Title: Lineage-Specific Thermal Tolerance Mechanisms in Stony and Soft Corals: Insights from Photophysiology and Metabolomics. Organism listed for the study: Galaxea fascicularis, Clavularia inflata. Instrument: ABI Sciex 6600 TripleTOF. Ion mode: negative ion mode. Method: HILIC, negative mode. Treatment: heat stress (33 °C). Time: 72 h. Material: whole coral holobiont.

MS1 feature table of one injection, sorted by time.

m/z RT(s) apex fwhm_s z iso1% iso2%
225.032 23 1.5e4 3 - - -
476.098 23 1.4e4 4 - - -
571.399 23 1.4e4 3 - - -
601.447 23 1.3e4 3 - - -
773.592 23 1.3e4 3 - - -
96.960 23 1.1e4 4 - - -
148.952 23 9.0e3 3 - - -
389.069 23 8.4e3 3 - - -
461.273 23 8.0e3 2 - - -
637.407 23 7.4e3 3 - - -
663.431 23 6.6e3 4 - - -
100.946 23 6.4e3 3 - - -
432.956 23 4.8e3 3 - - -
454.905 23 4.3e3 4 - - -
171.023 23 4.1e3 3 - - -
273.006 23 3.9e3 3 - - -
246.991 23 2.8e3 3 - - -
533.383 24 2.0e4 3 - - -
517.353 24 1.8e4 3 - - -
459.290 24 1.5e4 3 - - -
423.291 24 5.0e3 3 - - -
245.011 24 4.3e3 3 - - -
643.147 24 4.0e3 3 - - -
597.412 24 3.9e3 5 - - -
451.321 24 2.5e3 4 - - -
298.169 25 1.2e4 3 - - -
707.506 25 1.1e4 3 - - -
677.463 25 1.0e4 3 - - -
503.373 25 9.2e3 3 - - -
409.274 25 5.5e3 3 - - -
351.119 25 4.4e3 4 - - -
628.414 25 3.6e3 3 - - -
218.045 25 3.5e3 3 - - -
305.178 25 3.4e3 3 - - -
361.112 25 1.7e3 3 - - -
463.285 25 2.2e4 3 1 26 -
446.087 25 1.7e4 6 1 21 -
365.197 25 1.7e4 4 - - -
237.114 25 1.2e4 4 - - -
489.360 25 1.1e4 3 - - -
393.229 25 9.0e3 3 - - -
381.232 25 8.6e3 3 - - -
535.363 25 7.9e3 3 1 30 -
473.279 25 7.8e3 3 - - -
264.132 25 7.7e3 4 - - -
637.389 25 6.6e3 3 - - -
471.347 25 6.4e3 3 - - -
641.416 25 6.4e3 3 - - -
527.267 25 6.0e3 3 - - -
627.402 25 5.5e3 5 - - -
335.186 25 5.0e3 6 - - -
485.363 25 4.3e3 3 - - -
264.309 25 3.1e3 3 - - -
280.941 25 2.2e3 3 - - -
276.271 26 2.2e4 3 2 23 -
593.253 26 1.1e4 3 - - -
695.471 26 8.3e3 3 - - -
444.321 26 7.5e3 3 - - -
553.532 26 4.1e3 3 - - -
462.329 26 3.9e3 3 - - -
473.321 26 3.8e3 6 - - -
446.638 26 2.9e3 3 - - -
140.034 26 2.7e3 3 - - -
311.782 26 1.6e4 4 - - -
269.129 26 1.3e4 4 - - -
307.157 26 1.2e4 4 - - -
563.263 26 1.0e4 4 1 25 -
199.880 26 9.8e3 6 - - -
443.314 26 9.3e3 4 - - -
242.853 26 8.1e3 4 - - -
474.332 26 5.0e3 4 - - -
513.250 26 4.9e3 3 - - -
354.876 26 4.4e3 4 - - -
471.941 26 2.8e3 4 - - -
767.531 26 2.3e3 3 - - -
269.633 26 1.9e3 3 - - -
226.828 27 2.6e4 5 1 11 -
353.198 27 2.3e4 4 - - -
603.422 27 1.9e4 4 - - -
256.123 27 1.9e4 3 2 16 -
235.099 27 1.7e4 4 - - -
271.842 27 1.6e4 3 - - -
254.815 27 1.3e4 4 - - -
299.872 27 1.3e4 4 - - -
209.083 27 1.1e4 5 - - -
448.642 27 1.0e4 3 - - -
337.737 27 7.2e3 4 - - -
507.309 27 6.9e3 5 - - -
349.871 27 6.6e3 4 - - -
347.183 27 5.2e3 4 - - -
631.450 27 4.8e3 4 - - -
253.808 27 3.4e3 4 - - -
327.903 27 3.1e3 4 - - -
511.339 28 2.4e4 3 1 33 -
397.221 28 2.3e4 4 - - -
276.797 28 1.8e4 4 - - -
624.387 28 1.7e4 3 - - -
481.295 28 1.5e4 5 - - -
177.064 28 8.9e3 3 - - -
587.427 28 6.3e3 4 - - -
226.966 28 6.3e3 4 - - -
503.190 28 6.0e3 4 - - -
626.403 28 5.7e3 4 - - -
588.425 28 5.6e3 3 - - -
151.075 28 5.3e3 2 - - -
590.422 28 5.2e3 3 - - -
198.039 28 4.7e3 2 - - -
275.096 28 4.6e3 3 - - -
126.508 28 4.1e3 6 - - -
640.423 28 3.5e3 4 - - -
502.776 28 3.3e3 4 - - -
316.735 28 3.0e3 5 - - -
331.059 28 1.8e3 3 - - -
443.171 28 2.6e4 3 - - -
208.076 28 2.1e4 2 - - -
441.247 28 1.9e4 3 1 20 -
345.206 28 1.9e4 3 - - -
683.502 28 9.9e3 3 - - -
288.093 28 5.5e3 3 - - -
465.152 28 4.6e3 2 - - -
319.939 28 4.5e3 2 - - -
363.217 28 4.4e3 4 - - -
163.039 28 4.3e3 3 - - -
556.406 28 4.2e3 2 - - -
319.191 28 3.7e3 2 - - -
359.182 29 2.3e4 2 1 12 -
236.095 29 2.3e4 3 - - -
240.031 29 2.1e4 3 - - -
317.173 29 1.8e4 3 - - -
625.412 29 1.4e4 2 - - -
301.177 29 1.3e4 3 - - -
582.385 29 8.8e3 4 - - -
426.708 29 7.9e3 5 - - -
429.241 29 6.6e3 2 - - -
485.274 29 6.5e3 4 - - -
331.189 29 3.7e3 2 - - -
217.096 29 3.0e3 3 - - -
523.306 29 2.7e3 4 - - -
215.835 29 2.5e3 4 - - -
211.881 29 2.1e3 4 - - -
744.535 30 1.5e4 3 - - -
76.970 30 1.2e4 5 - - -
424.710 30 7.5e3 5 - - -
196.009 30 5.4e3 3 - - -
497.286 30 3.6e3 2 - - -
267.123 30 3.5e3 3 - - -
303.196 30 2.5e4 3 - - -
712.509 30 1.8e4 4 - - -
813.594 30 1.6e4 3 1 53 -
808.576 30 1.6e4 3 - - -
461.321 30 1.4e4 3 - - -
99.925 30 1.3e4 8 - - -
415.137 30 9.7e3 4 - - -
82.960 30 6.8e3 3 - - -
438.802 30 6.3e3 6 - - -
518.683 30 6.2e3 5 - - -
262.986 30 4.5e3 6 - - -
117.928 30 3.9e3 5 - - -
613.462 31 2.6e4 3 - - -
584.427 31 2.5e4 3 - - -
230.091 31 1.9e4 3 - - -
250.143 31 1.4e4 3 - - -
239.093 31 1.2e4 3 - - -
290.987 31 8.3e3 3 - - -
171.137 31 6.1e3 4 - - -
165.941 31 4.3e3 3 - - -
223.027 32 2.6e4 3 - - -
718.499 32 2.5e4 3 - - -
702.526 32 2.5e4 3 - - -
703.542 32 2.1e4 3 - - -
227.199 32 2.0e4 3 - - -
704.506 32 1.9e4 4 - - -
684.489 32 1.7e4 4 - - -
281.246 32 1.5e4 3 - - -
679.475 32 1.4e4 3 - - -
263.020 32 1.4e4 6 - - -
729.458 32 1.3e4 2 - - -
96.959 32 9.8e3 5 - - -
339.158 32 8.2e3 5 - - -
520.681 32 7.0e3 5 - - -
192.029 32 6.1e3 5 - - -
316.192 32 2.2e4 3 - - -
261.005 32 1.8e4 8 - - -
100.933 32 1.6e4 5 - - -
114.935 32 1.3e4 8 - - -
212.056 32 1.2e4 4 - - -
829.590 32 9.8e3 3 - - -
248.186 32 5.3e3 9 - - -
998.547 34 2.5e4 5 - - -
1064.545 34 1.5e4 3 1 105 -
369.172 34 1.0e4 3 - - -
655.425 34 2.6e4 5 - - -
385.185 34 2.2e4 3 - - -
714.527 34 2.1e4 3 - - -
446.366 34 2.1e4 5 - - -
710.493 34 1.7e4 4 - - -
110.975 34 1.4e4 3 - - -
291.163 35 2.2e4 4 - - -
223.133 35 1.6e4 4 - - -
274.038 35 8.3e3 6 - - -
